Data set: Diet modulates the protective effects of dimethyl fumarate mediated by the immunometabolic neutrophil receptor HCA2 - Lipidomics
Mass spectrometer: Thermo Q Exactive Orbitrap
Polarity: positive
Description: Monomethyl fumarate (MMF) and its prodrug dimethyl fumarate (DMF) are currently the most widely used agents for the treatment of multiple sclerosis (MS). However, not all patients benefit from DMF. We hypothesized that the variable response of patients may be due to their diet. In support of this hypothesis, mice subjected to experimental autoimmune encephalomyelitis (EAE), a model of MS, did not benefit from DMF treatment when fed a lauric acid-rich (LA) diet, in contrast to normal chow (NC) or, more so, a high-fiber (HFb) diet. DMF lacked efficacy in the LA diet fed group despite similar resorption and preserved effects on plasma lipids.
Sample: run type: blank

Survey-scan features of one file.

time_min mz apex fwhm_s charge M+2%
25.55 447.345 2.9e4 906 - -
25.55 1111.794 2.2e4 29 - -
25.55 1034.770 1.9e4 28 - -
25.55 855.742 1.8e4 66 - -
25.55 848.771 1.7e4 25 - -
25.58 947.832 2.6e4 44 - -
25.58 983.818 2.1e4 16 - -
25.58 476.133 1.6e4 17 - -
25.60 858.839 2.4e4 243 - -
25.60 624.237 1.6e4 10 - -
25.60 649.632 1.5e4 8 - -
25.60 363.310 1.5e4 9 - -
25.62 595.585 2.0e4 59 - -
25.62 301.141 1.9e4 154 - -
25.62 1098.809 1.9e4 24 - -
25.62 721.651 1.8e4 55 - -
25.62 1345.760 1.6e4 8 - -
25.64 1314.754 3.1e4 255 - -
25.64 1278.781 2.1e4 36 - -
25.66 1158.796 1.9e4 37 - -
25.66 1034.821 1.8e4 12 - -
25.66 808.740 1.8e4 15 - -
25.66 853.727 1.7e4 21 - -
25.66 549.805 1.7e4 12 - -
25.66 750.795 1.7e4 34 - -
25.66 801.695 1.6e4 26 - -
25.66 976.848 1.5e4 16 - -
25.69 496.421 2.3e4 69 - -
25.69 824.770 2.0e4 32 - -
25.69 1288.813 1.9e4 25 - -
25.69 799.889 1.8e4 5 - -
25.69 563.857 1.7e4 8 - -
25.69 549.841 1.7e4 10 - -
25.69 680.867 1.7e4 18 - -
25.71 859.863 1.8e4 22 - -
25.71 879.742 1.8e4 46 - -
25.71 584.474 1.7e4 18 - -
25.71 1036.842 1.7e4 17 - -
25.71 799.680 1.6e4 22 - -
25.73 884.827 2.4e4 19 - -
25.73 690.880 2.0e4 49 - -
25.73 551.484 1.5e4 11 - -
25.75 655.854 1.8e4 11 - -
25.75 820.740 1.7e4 16 - -
25.78 1396.759 2.6e4 181 - -
25.80 489.146 2.0e4 109 - -
25.80 636.909 1.8e4 86 - -
25.80 475.415 1.4e4 7 - -
25.82 813.848 2.1e4 20 - -
25.82 722.506 2.1e4 167 - -
25.82 474.940 2.0e4 44 - -
25.82 947.831 1.9e4 12 - -
25.82 1084.793 1.8e4 8 - -
25.82 1263.760 1.7e4 18 - -
25.82 539.542 1.6e4 34 - -
25.85 1400.745 2.2e4 21 - -
25.85 1210.794 2.2e4 29 - -
25.85 825.696 2.1e4 74 - -
25.85 1410.774 1.8e4 21 - -
25.85 893.858 1.8e4 12 - -
25.85 1145.785 1.7e4 15 - -
25.85 682.807 1.6e4 22 - -
25.87 582.497 2.3e4 43 - -
25.87 968.855 2.3e4 55 - -
25.87 1058.818 2.1e4 10 - -
25.89 900.868 1.9e4 72 - -
25.91 845.849 2.1e4 8 - -
25.91 649.632 2.0e4 22 - -
25.91 789.751 2.0e4 63 - -
25.91 535.789 1.8e4 11 - -
25.91 1083.126 1.7e4 16 - -
25.94 919.817 2.0e4 6 - -
25.94 1345.759 2.0e4 15 - -
25.94 1291.785 1.8e4 10 - -
25.94 829.726 1.5e4 15 - -
25.96 1111.795 1.9e4 29 - -
25.96 802.868 1.7e4 15 - -
25.96 422.882 1.6e4 14 - -
26.01 600.469 2.3e4 155 - -
26.01 915.829 2.2e4 73 - -
26.01 816.842 2.1e4 68 - -
26.01 941.821 1.8e4 12 - -
26.01 722.864 1.7e4 15 - -
26.01 591.590 1.6e4 14 - -
26.03 900.799 2.4e4 182 - -
26.03 1034.771 1.9e4 34 - -
26.03 363.310 1.5e4 18 - -
26.05 966.830 2.0e4 14 - -
26.05 558.906 2.0e4 50 - -
26.05 1213.774 1.6e4 17 - -
26.05 982.787 1.5e4 29 - -
26.07 628.375 2.2e4 174 - -
26.07 734.691 2.1e4 33 - -
26.07 709.826 2.1e4 34 - -
26.10 1077.796 2.2e4 112 - -
26.10 1288.811 2.0e4 11 - -
26.10 549.805 1.8e4 26 - -
26.10 448.917 1.8e4 8 - -
26.10 1016.806 1.7e4 9 - -
26.12 472.961 3.2e4 784 - -
